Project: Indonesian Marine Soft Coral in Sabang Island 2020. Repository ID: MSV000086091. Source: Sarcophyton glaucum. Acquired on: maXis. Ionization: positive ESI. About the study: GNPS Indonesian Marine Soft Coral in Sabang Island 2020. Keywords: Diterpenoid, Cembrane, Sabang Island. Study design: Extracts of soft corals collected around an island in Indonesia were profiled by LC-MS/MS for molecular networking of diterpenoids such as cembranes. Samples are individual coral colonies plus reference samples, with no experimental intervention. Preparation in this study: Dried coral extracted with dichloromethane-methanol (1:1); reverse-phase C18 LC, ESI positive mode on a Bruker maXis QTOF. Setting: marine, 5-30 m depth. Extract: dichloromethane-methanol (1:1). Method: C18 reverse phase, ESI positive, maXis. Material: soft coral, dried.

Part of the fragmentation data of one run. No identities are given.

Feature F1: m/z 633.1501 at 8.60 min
strong (>30%): 633.1506
medium (5-30%): 184.8689 262.2364 263.2373 487.4577
weak (<5%): 80.9090 169.0814 177.0505 199.1284 631.4009

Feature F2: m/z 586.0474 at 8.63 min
strong (>30%): 558.0126 586.0483
medium (5-30%): 185.1105 197.0767 213.1135 279.1625 297.1751 315.1837 333.1951 455.9811

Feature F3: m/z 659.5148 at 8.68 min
strong (>30%): 262.2379 296.2471 516.4752 534.4857
medium (5-30%): 126.0046 263.2422 278.2323 517.4823 518.4727 535.4898

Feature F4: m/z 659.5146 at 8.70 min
strong (>30%): 262.2387 516.4750 534.4874 535.4879
medium (5-30%): 263.2408 296.2450 486.4637 517.4780 536.4951 657.4311

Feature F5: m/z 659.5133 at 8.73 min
strong (>30%): 262.2379 516.4756 517.4769 534.4852 535.4894 657.4332
medium (5-30%): 263.2420 296.2453 369.1964 536.4909

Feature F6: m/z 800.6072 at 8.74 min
strong (>30%): 184.0529 800.6115
medium (5-30%): 104.0762 185.0551 797.6263
weak (<5%): 132.0763 738.5369 798.6379

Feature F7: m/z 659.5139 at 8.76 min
strong (>30%): 262.2386 516.4755 517.4776 534.4854 535.4907
medium (5-30%): 263.2416 296.2451 341.1969 486.4667 657.4369

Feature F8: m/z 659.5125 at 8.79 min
strong (>30%): 262.2388 516.4744 534.4873 535.4886
medium (5-30%): 263.2440 292.2517 296.2466 517.4805 518.4855 657.4324

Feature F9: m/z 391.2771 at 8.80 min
strong (>30%): 148.9991
medium (5-30%): 150.0040 184.8705
weak (<5%): 167.0147 391.2758

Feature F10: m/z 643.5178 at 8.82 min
strong (>30%): 262.2394 500.4791 518.4916 520.5053
medium (5-30%): 264.2552 280.2504 501.4841 502.4938 519.4973 522.5183

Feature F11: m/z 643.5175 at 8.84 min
strong (>30%): 262.2387 500.4793 518.4891
medium (5-30%): 263.2414 280.2488 501.4850 502.4932 519.4933 520.5038 522.5178

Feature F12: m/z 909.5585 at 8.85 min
strong (>30%): 909.5590
weak (<5%): 104.0759 313.2708 653.3124 655.9055 659.3654 660.3796 724.5656 851.5439 907.6196

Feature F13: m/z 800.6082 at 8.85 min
strong (>30%): 184.0523 800.6100
medium (5-30%): 104.0769 185.0558 186.0585 797.6193
weak (<5%): 132.0761 798.6425

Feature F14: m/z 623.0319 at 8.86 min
strong (>30%): 477.9855 540.0038 623.0317
medium (5-30%): 393.9635 413.9707 415.9650 455.9828 475.9898 541.0070 558.0155

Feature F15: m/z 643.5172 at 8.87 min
strong (>30%): 262.2386 500.4815 501.4827 518.4891 519.4955
medium (5-30%): 264.2554 280.2517 502.4906 520.5023 522.5233

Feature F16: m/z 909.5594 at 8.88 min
strong (>30%): 909.5612
medium (5-30%): 451.2445 659.3513 851.5677 852.5534
weak (<5%): 104.0788 259.1552 313.2603 654.3196 906.7771

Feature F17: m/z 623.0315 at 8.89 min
strong (>30%): 393.9644 475.9898 477.9852 540.0042 558.0153 623.0318
medium (5-30%): 331.9438 413.9706 415.9661 455.9825

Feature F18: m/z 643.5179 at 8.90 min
strong (>30%): 262.2389 500.4791 501.4831 518.4904 519.4958
medium (5-30%): 263.2430 264.2561 280.2495 502.4907 520.5005

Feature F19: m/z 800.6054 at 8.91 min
strong (>30%): 184.0533 800.6081
medium (5-30%): 104.0765 132.0761 185.0560 797.6343
weak (<5%): 798.6494

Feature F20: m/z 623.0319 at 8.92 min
strong (>30%): 540.0038 623.0316
medium (5-30%): 331.9431 393.9636 413.9703 415.9658 455.9831 475.9899 477.9854 558.0156

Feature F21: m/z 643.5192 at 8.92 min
strong (>30%): 262.2389 500.4792 501.4821 518.4910 519.4912
medium (5-30%): 263.2432 264.2513 280.2506 502.4920 520.5024

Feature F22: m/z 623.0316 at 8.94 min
strong (>30%): 477.9853 540.0039 558.0151 623.0318
medium (5-30%): 331.9438 393.9637 413.9707 415.9660 455.9823 475.9899

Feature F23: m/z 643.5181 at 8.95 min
strong (>30%): 262.2387 500.4791 501.4829 518.4900 519.4941
medium (5-30%): 263.2419 280.2508 502.4899 520.4983
weak (<5%): 281.2540

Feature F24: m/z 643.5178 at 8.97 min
strong (>30%): 262.2385 500.4793 501.4826 518.4903 519.4937
medium (5-30%): 263.2416 280.2503 502.4883 520.4977
weak (<5%): 245.2105

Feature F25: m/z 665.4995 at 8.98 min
strong (>30%): 147.9887 540.4727 558.4825 559.4851 665.5015
medium (5-30%): 129.9767 538.5161 541.4786 622.0269 663.4600

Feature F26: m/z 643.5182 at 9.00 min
strong (>30%): 262.2386 500.4792 501.4831 518.4899 519.4940
medium (5-30%): 263.2414 280.2508 502.4869 520.5002
weak (<5%): 281.2550

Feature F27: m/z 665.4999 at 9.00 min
strong (>30%): 147.9892 540.4725 541.4751 558.4846 559.4888 665.4981
medium (5-30%): 129.9764 538.5225 560.4887 622.0278

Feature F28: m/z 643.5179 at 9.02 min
strong (>30%): 262.2385 500.4791 501.4828 518.4902 519.4938
medium (5-30%): 263.2425 280.2503 502.4863 520.4978
weak (<5%): 281.2541

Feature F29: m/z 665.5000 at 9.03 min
strong (>30%): 147.9889 540.4741 558.4830 559.4931
medium (5-30%): 129.9773 538.5198 541.4780 622.0219 665.4951
weak (<5%): 542.4773

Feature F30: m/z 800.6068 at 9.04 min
strong (>30%): 184.0526 800.6082
medium (5-30%): 104.0779 185.0534 798.6424
weak (<5%): 86.0654 124.9702 132.0771 797.6548 798.5283

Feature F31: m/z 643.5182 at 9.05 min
strong (>30%): 262.2386 500.4790 501.4826 518.4902 519.4933
medium (5-30%): 263.2412 280.2503 334.3004 502.4876 520.4988

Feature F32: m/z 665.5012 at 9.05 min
strong (>30%): 147.9894 540.4724 541.4769 558.4835 559.4886 665.5023
medium (5-30%): 129.9754 300.2794 538.5151 622.0329

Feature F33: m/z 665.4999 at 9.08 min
strong (>30%): 147.9890 540.4731 558.4837 559.4872 665.4990
medium (5-30%): 129.9762 538.5177 541.4722 542.4815 622.0294

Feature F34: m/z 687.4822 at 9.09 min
strong (>30%): 687.4847
medium (5-30%): 169.9733 371.2071 627.4580
weak (<5%): 151.9584 383.2086 431.2321 628.4709 685.4457 685.5203

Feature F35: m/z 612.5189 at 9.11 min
strong (>30%): 84.9953 297.1939 612.5234
medium (5-30%): 97.0696 144.0755 177.1459 195.1580 295.1740 298.1932 610.5070

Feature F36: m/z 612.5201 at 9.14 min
strong (>30%): 612.5203
medium (5-30%): 84.9945 144.0772 177.1414 257.2344 297.1942 298.1947 610.5051
weak (<5%): 195.1534 239.2200

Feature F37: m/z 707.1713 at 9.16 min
strong (>30%): 707.1701
weak (<5%): 90.9435 223.0441 266.9839 301.0475 313.2654 357.0577 431.0809 646.5505 704.4802

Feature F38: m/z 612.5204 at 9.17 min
strong (>30%): 612.5189
medium (5-30%): 84.9959 144.0784 177.1436 195.1551 297.1947 298.1979
weak (<5%): 239.2199 333.1934 610.5037

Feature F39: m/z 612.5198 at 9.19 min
strong (>30%): 612.5197
medium (5-30%): 84.9950 144.0783 177.1422 195.1545 297.1931 610.5040
weak (<5%): 257.2348 298.1969 356.2770

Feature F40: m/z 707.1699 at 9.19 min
strong (>30%): 707.1729
weak (<5%): 313.2609 359.2162 363.2579

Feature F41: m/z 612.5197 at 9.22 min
strong (>30%): 612.5188
medium (5-30%): 84.9958 177.1409 195.1540 297.1938
weak (<5%): 144.0797 239.2205 257.2308 298.1956 610.5032

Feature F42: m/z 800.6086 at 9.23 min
strong (>30%): 184.0518 800.6068
medium (5-30%): 104.0780 132.0758 797.6341
weak (<5%): 185.0539 284.7997 798.6467

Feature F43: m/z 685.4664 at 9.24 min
strong (>30%): 685.4661
medium (5-30%): 369.1961 429.2178
weak (<5%): 169.9734 329.1992 370.1992 387.2070 430.2244 625.4413 626.4457

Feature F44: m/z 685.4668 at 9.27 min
strong (>30%): 685.4666
medium (5-30%): 369.1955 429.2195 625.4463
weak (<5%): 297.1721 329.2002 370.1990 387.2061 430.2209 626.4471

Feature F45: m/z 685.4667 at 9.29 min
strong (>30%): 369.1955 685.4671
medium (5-30%): 370.2009 429.2196 625.4450
weak (<5%): 213.1093 297.1773 387.2089 430.2207 626.4469

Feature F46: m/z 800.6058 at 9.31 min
strong (>30%): 184.0517 800.6061
medium (5-30%): 104.0770 132.0766
weak (<5%): 178.0904 185.0560 284.7986 527.2997 739.5615 797.6285

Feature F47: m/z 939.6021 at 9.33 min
strong (>30%): 939.6014
weak (<5%): 339.1844 352.7952 416.1715 575.4271 622.0250 774.5436 775.5544 881.5989 937.5931

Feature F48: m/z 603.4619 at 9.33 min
strong (>30%): 169.0766 195.0970 197.0784 207.0494 225.0594 279.1600 297.1754 493.2705 545.3732 601.4449

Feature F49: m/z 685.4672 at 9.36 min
strong (>30%): 685.4653
medium (5-30%): 369.1984 429.2185 430.2222
weak (<5%): 169.9741 284.8016 387.2015 625.4513 683.3571 683.5168

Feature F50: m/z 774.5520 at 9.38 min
strong (>30%): 184.0527 774.5527
weak (<5%): 185.0560 771.6312 772.6274

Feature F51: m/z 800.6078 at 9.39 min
strong (>30%): 184.0529 800.6075
medium (5-30%): 104.0773 132.0769 185.0551 797.5201
weak (<5%): 105.0804 797.6559 798.5283 798.6333

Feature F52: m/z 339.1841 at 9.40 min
strong (>30%): 79.0191 83.0518 93.0391 100.0490 102.0614 121.0731 284.2811 296.3221 337.1603 339.1851

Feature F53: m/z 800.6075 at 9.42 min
strong (>30%): 184.0531 800.6083
medium (5-30%): 104.0774 797.5190 798.5336
weak (<5%): 86.0630 132.0749 185.0596 797.6347 798.6532

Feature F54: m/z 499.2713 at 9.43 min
strong (>30%): 497.3922 499.2719
medium (5-30%): 184.8667
weak (<5%): 285.8035

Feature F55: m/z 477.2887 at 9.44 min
strong (>30%): 253.0274 309.0936 365.1581
medium (5-30%): 91.0217 147.0928 254.0314 271.0384 310.0963 327.1027 366.1650

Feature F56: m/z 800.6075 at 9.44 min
strong (>30%): 184.0528 800.6069
medium (5-30%): 104.0766 132.0759 797.5253 798.5248
weak (<5%): 186.0567 325.2061 797.6412 798.6480

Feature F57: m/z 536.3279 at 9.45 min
strong (>30%): 253.0274 309.0935 365.1602
medium (5-30%): 254.0300 282.2652 310.0972 366.1624 383.1727 421.2233 499.2720

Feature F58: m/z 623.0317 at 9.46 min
strong (>30%): 477.9856 540.0038 623.0316
medium (5-30%): 331.9439 393.9634 413.9699 415.9664 455.9826 475.9893 558.0154

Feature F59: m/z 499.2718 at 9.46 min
strong (>30%): 499.2710
medium (5-30%): 181.0289 184.8695 497.3973
weak (<5%): 93.0347 162.8849 182.0289 497.2713

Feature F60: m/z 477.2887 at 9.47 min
strong (>30%): 253.0275 309.0913 365.1582
medium (5-30%): 91.0224 147.0915 254.0305 271.0392 310.0994 327.1053 366.1626
